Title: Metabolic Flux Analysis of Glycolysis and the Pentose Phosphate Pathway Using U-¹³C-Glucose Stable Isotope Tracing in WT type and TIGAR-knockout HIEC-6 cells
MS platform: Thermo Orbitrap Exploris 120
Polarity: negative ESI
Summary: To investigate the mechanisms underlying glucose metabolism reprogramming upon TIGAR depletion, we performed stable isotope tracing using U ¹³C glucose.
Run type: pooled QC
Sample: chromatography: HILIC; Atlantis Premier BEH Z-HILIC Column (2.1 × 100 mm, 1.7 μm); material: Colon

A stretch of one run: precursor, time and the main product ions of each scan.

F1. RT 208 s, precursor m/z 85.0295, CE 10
57.993 67
85.029 100

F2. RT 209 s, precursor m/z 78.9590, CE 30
58.763 2
78.959 100

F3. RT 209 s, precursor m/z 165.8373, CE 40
165.800 1
165.838 100
165.894 1

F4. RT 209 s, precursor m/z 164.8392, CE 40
121.030 1
129.871 1
164.839 100

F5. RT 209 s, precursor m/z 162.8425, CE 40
127.874 1
162.842 100

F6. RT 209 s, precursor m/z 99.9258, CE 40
99.904 1
99.926 100
99.953 1

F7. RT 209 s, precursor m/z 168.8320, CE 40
126.904 1
168.833 100

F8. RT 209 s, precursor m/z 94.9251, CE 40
76.970 3
94.925 100

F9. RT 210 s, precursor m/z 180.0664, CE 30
78.986 48
119.050 31
146.021 11
163.040 43
180.066 100

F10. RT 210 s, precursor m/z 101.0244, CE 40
55.019 69
101.024 100

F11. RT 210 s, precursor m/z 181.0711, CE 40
59.014 100
181.072 95

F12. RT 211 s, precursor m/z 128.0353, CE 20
128.003 1
128.010 1
128.035 100
128.060 1
128.074 1

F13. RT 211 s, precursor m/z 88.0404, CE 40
77.285 5
88.040 100

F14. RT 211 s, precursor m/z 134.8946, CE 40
99.926 4
134.895 100

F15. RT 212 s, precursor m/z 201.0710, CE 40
59.014 100
163.841 29
164.836 21
165.837 82
172.921 8
201.072 92

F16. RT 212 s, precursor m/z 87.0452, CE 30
53.829 26
69.358 26
73.643 22
85.154 26
87.045 100

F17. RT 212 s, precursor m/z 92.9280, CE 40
65.015 9
66.010 6
92.928 100

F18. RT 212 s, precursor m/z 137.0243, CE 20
136.864 2
136.892 100
136.935 1

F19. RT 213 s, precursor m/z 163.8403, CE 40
163.793 1
163.840 100

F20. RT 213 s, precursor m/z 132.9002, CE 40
97.931 4
132.900 100

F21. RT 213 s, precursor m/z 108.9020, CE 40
57.980 1
66.010 1
108.902 100

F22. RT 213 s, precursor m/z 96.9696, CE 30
78.959 100
96.970 61

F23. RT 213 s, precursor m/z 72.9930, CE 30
72.993 15
73.030 100

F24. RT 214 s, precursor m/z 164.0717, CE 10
163.804 1
163.840 100
164.072 1

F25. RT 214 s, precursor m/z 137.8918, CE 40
100.926 5
137.892 100

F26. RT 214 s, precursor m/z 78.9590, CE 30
78.919 28
78.959 100
79.018 23

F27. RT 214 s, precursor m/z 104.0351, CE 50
50.752 42
51.487 41
74.025 100

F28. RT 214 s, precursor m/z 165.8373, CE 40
61.967 1
165.837 100

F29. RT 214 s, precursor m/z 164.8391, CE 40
121.979 1
129.871 1
164.839 100

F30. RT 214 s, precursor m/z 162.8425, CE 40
67.058 1
118.993 1
127.874 1
137.173 1
162.843 100

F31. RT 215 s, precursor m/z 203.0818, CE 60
59.014 86
100.881 15
201.071 100

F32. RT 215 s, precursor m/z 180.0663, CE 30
78.986 13
119.051 34
145.938 13
163.040 40
180.066 100

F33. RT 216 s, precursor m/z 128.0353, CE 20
84.045 1
128.035 100

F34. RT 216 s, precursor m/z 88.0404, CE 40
59.014 8
79.091 5
88.040 100

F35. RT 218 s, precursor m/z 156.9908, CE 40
59.014 100
112.923 1

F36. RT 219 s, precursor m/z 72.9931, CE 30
50.013 4
67.937 4
72.993 100

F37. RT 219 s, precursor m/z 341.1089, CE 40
138.994 4
201.072 35
202.079 100
203.087 92

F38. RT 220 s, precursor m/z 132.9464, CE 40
59.014 100
66.010 13

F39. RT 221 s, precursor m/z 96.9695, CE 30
69.035 100
78.959 43

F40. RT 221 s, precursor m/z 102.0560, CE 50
56.022 56
102.056 100

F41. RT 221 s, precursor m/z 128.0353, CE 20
128.011 1
128.035 100
128.073 1

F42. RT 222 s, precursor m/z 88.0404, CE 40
59.014 17
88.040 100

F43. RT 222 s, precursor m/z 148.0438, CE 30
50.999 73
85.032 84
103.957 100

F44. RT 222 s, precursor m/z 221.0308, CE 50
59.014 5
87.902 3
114.984 4
118.981 4
119.018 4
178.984 20
201.071 40
202.079 100
203.087 96
221.031 6

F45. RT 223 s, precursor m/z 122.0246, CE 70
79.018 52
98.085 46
122.024 100

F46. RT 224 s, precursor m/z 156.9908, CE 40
59.014 100
112.923 1

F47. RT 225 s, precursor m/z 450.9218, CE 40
52.932 3
59.014 99
90.109 3
98.962 4
156.991 59
201.072 39
202.057 2
202.079 98
203.087 100
296.129 4
304.888 3
412.827 4

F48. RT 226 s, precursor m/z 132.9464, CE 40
55.029 19
59.014 100

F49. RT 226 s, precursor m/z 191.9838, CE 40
54.969 3
59.014 100
59.955 3
132.971 13
147.994 4
176.961 9

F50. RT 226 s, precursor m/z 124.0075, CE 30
62.888 25
94.030 49
124.007 100

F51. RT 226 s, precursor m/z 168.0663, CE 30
108.927 100
152.916 83
165.955 63
